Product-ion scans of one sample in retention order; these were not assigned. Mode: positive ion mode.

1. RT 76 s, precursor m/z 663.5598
[607.305,1000], [551.268,623], [608.319,363], [552.334,131], [495.186,107], [335.065,80], [334.087,77], [599.148,62], [618.250,57], [551.790,48], [609.329,46], [658.251,45], [454.075,41], [619.214,40], [465.709,39], [528.059,39], [553.236,37], [548.212,37], [647.175,37], [608.849,36], [532.194,35], [609.166,34], [496.026,34], [352.147,32], [575.012,30], [570.928,30], [335.275,30], [489.084,29]

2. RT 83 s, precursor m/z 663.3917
[607.317,1000], [551.294,516], [608.341,344], [552.295,237], [334.118,129], [617.796,128], [495.225,112], [653.397,74], [496.112,65], [645.760,60], [451.352,57], [617.984,56], [581.584,56], [382.012,54], [338.178,52], [631.842,48], [643.961,47], [644.901,46], [488.117,44], [658.709,42], [608.736,41], [598.303,38], [509.210,37], [644.338,35], [554.615,33], [627.991,33], [528.211,33], [476.303,32]

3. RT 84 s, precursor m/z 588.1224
[433.359,1000], [541.928,928], [542.340,727], [524.074,696], [527.647,695], [481.683,684], [553.397,672], [578.807,626], [576.648,622], [390.095,586], [496.178,568], [570.297,548], [529.648,545], [251.022,542], [540.888,524], [568.687,506], [476.085,493], [500.116,487], [391.272,484], [538.866,468], [379.084,467], [472.366,464], [507.898,454], [564.330,453], [437.272,453], [416.908,427], [425.147,426], [270.717,403]

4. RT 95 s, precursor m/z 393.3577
[268.205,1000], [267.142,560], [377.318,307], [309.217,280], [377.107,261], [223.098,260], [269.159,233], [149.047,217], [280.055,207], [335.284,175], [201.147,168], [249.241,139], [337.178,123], [269.803,122], [279.272,115], [226.991,112], [310.178,106], [290.990,101], [372.337,93], [181.178,91], [300.022,89], [305.178,87], [297.116,85], [200.178,84], [375.391,82], [167.928,81], [213.084,80], [376.369,79]

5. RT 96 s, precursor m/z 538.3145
[493.000,1000], [513.728,898], [494.068,791], [520.107,775], [469.211,728], [522.072,661], [447.992,645], [336.116,625], [516.074,608], [310.261,601], [477.316,553], [501.594,542], [460.866,540], [313.210,535], [483.273,527], [340.022,522], [329.096,520], [519.251,518], [473.116,506], [437.088,492], [519.839,485], [444.834,474], [449.272,402], [238.929,396], [312.025,379], [442.084,379], [215.084,361], [448.314,349]

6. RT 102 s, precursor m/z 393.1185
[268.116,1000], [269.071,874], [211.143,447], [267.126,246], [375.148,224], [260.178,199], [374.966,192], [251.262,186], [323.116,183], [305.871,177], [166.959,170], [212.115,169], [250.978,158], [335.213,154], [260.710,152], [185.115,147], [131.147,139], [264.991,136], [149.109,127], [210.084,121], [148.964,119], [292.147,119], [226.023,111], [199.053,103], [335.391,94], [237.084,93], [373.241,93], [352.176,86]

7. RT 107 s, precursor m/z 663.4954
[607.288,1000], [551.241,697], [608.328,422], [552.252,199], [495.233,109], [269.142,94], [334.042,75], [630.760,64], [572.832,64], [496.141,59], [645.021,57], [618.052,51], [617.163,49], [335.138,44], [652.867,35], [644.842,35], [608.808,34], [506.147,34], [627.207,33], [597.897,32], [558.928,31], [630.366,31], [600.054,31], [586.743,31], [638.366,30], [530.061,28], [650.999,28], [533.022,26]

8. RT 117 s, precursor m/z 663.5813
[607.278,1000], [551.265,598], [552.281,389], [608.278,321], [495.187,253], [533.154,121], [631.831,107], [553.255,106], [335.202,99], [496.229,91], [609.340,86], [644.974,85], [636.664,80], [598.994,75], [508.367,73], [617.429,73], [618.317,70], [383.140,70], [453.036,68], [633.117,68], [636.039,68], [534.180,65], [627.085,65], [629.210,61], [483.398,58], [474.054,57], [608.583,56], [482.493,51]

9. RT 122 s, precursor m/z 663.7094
[607.325,1000], [551.199,774], [608.287,674], [552.235,182], [551.427,134], [495.110,108], [466.960,99], [332.055,98], [647.481,98], [617.835,85], [609.117,84], [256.898,79], [410.185,77], [644.713,77], [551.923,73], [636.929,70], [335.069,68], [599.865,59], [473.429,58], [646.083,52], [620.806,52], [428.147,49], [566.866,49], [496.299,49], [562.022,48], [639.532,48], [409.272,48], [567.991,47]

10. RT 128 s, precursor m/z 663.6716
[551.310,1000], [607.297,929], [608.298,545], [495.226,327], [552.287,229], [334.190,144], [616.081,120], [656.356,119], [453.024,114], [496.131,111], [645.167,110], [564.116,108], [646.459,91], [657.335,86], [626.975,85], [560.056,81], [560.413,81], [553.382,73], [618.890,68], [618.316,67], [552.072,67], [630.991,66], [382.085,66], [607.569,66], [609.320,64], [618.015,64], [563.053,63], [362.303,60]

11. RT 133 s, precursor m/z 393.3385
[268.178,1000], [269.189,408], [267.146,377], [270.133,366], [377.252,257], [252.158,256], [352.175,243], [331.272,240], [351.116,214], [329.122,211], [305.152,193], [352.962,191], [304.085,190], [372.749,166], [334.083,162], [187.084,152], [335.305,140], [251.182,138], [111.953,132], [225.085,128], [237.178,125], [260.053,120], [365.428,107], [221.178,104], [316.866,103], [374.178,103], [250.866,94], [378.115,94]

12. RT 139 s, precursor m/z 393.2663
[268.240,1000], [269.260,480], [375.316,379], [155.038,237], [226.241,235], [267.164,219], [239.053,186], [131.136,176], [330.023,174], [377.189,173], [374.207,168], [375.066,164], [351.115,160], [352.303,155], [335.053,138], [165.022,125], [249.991,124], [213.127,123], [236.050,106], [220.959,103], [369.987,99], [284.240,96], [193.049,89], [172.991,77], [212.116,75], [377.389,74], [308.115,72], [184.959,68]

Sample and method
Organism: Fungi
Acquired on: amaZon X
Preparation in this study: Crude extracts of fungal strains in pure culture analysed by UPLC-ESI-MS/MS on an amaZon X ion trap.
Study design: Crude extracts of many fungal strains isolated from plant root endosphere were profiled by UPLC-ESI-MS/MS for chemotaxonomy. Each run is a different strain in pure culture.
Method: UPLC-ESI-MS/MS, amaZon X
Setting: root endosphere isolate
Material: crude extract of pure fungal culture
Data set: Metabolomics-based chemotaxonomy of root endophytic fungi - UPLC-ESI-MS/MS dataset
